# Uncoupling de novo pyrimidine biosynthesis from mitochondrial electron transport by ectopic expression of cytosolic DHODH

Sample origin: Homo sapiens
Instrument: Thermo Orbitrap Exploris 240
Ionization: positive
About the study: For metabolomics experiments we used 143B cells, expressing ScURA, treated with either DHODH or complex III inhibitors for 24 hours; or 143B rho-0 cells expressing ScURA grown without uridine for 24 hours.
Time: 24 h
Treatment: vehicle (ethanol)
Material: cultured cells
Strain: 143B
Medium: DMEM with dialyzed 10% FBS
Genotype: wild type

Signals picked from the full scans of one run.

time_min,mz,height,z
14.42,487.868,1.1e6,-
14.42,426.869,1.0e6,-
14.42,466.855,7.2e5,-
14.42,792.296,6.1e5,2
14.42,68.728,5.5e5,-
14.42,226.925,4.8e5,-
14.42,528.888,4.2e5,-
14.42,455.865,4.1e5,-
14.42,413.861,3.1e5,-
14.42,827.743,2.8e5,-
14.42,783.277,2.4e5,-
14.42,859.712,1.7e5,-
14.42,531.331,1.5e5,-
14.42,298.923,1.3e5,-
14.44,895.786,1.2e6,1
14.44,448.851,1.2e6,-
14.44,234.910,1.2e6,-
14.44,274.901,9.9e5,-
14.44,497.856,7.9e5,-
14.44,549.869,7.7e5,-
14.44,644.341,7.3e5,-
14.44,854.797,6.8e5,-
14.44,234.928,5.5e5,-
14.44,866.732,4.8e5,-
14.44,845.278,4.1e5,-
14.44,712.259,3.9e5,-
14.44,519.825,3.7e5,-
14.44,896.288,3.6e5,2
14.44,856.269,3.2e5,-
14.44,740.817,3.0e5,-
14.44,730.796,2.9e5,-
14.44,77.644,2.7e5,-
14.44,111.712,1.8e5,-
14.45,677.815,1.0e6,-
14.45,781.305,9.9e5,2
14.45,823.797,7.5e5,-
14.45,759.323,7.2e5,2
14.45,488.844,6.4e5,-
14.45,873.804,6.4e5,-
14.45,675.341,6.1e5,-
14.45,689.775,5.1e5,-
14.45,783.779,4.5e5,-
14.45,688.304,4.4e5,-
14.45,504.850,4.3e5,-
14.45,551.340,3.9e5,-
14.45,834.788,3.6e5,-
14.45,825.269,3.1e5,-
14.45,710.787,3.1e5,-
14.45,626.305,2.4e5,-
14.45,245.099,1.8e5,-
14.45,78.646,1.6e5,-
14.45,84.314,1.4e5,-
14.45,86.975,1.2e5,-
14.47,594.802,8.8e5,-
14.47,655.331,8.3e5,-
14.47,477.846,8.1e5,-
14.47,554.815,8.0e5,-
14.47,677.313,6.5e5,-
14.47,697.823,6.4e5,-
14.47,602.349,6.3e5,-
14.47,611.869,3.8e5,-
14.47,890.700,3.7e5,-
14.47,562.331,3.4e5,-
14.47,732.255,3.0e5,-
14.47,779.834,3.0e5,-
14.47,62.981,3.0e5,-
14.47,399.889,2.5e5,-
14.47,752.278,2.5e5,-
14.47,886.797,2.4e5,-
14.47,614.828,2.3e5,-
14.47,234.904,2.3e5,-
14.47,69.314,1.7e5,-
14.47,560.358,1.6e5,-
14.47,100.721,1.5e5,-
14.48,731.752,1.1e6,-
14.48,61.423,1.0e6,-
14.48,572.820,8.4e5,-
14.48,801.314,8.3e5,2
14.48,466.843,8.1e5,-
14.48,717.332,7.5e5,-
14.48,708.314,6.6e5,-
14.48,340.869,6.1e5,-
14.48,72.759,6.1e5,-
14.48,380.859,4.9e5,-
14.48,70.317,4.9e5,-
14.48,168.941,4.9e5,-
14.48,718.834,4.7e5,-
14.48,803.287,4.3e5,2
14.48,70.755,3.7e5,-
14.48,604.322,3.4e5,2
14.48,82.090,3.3e5,-
14.48,888.740,3.1e5,-
14.48,765.241,2.4e5,-
14.48,254.932,2.4e5,-
14.48,658.757,2.3e5,-
14.48,274.892,2.0e5,-
14.48,111.712,1.9e5,-
14.48,84.533,1.9e5,-
14.48,234.868,1.8e5,-
14.50,854.296,1.2e6,-
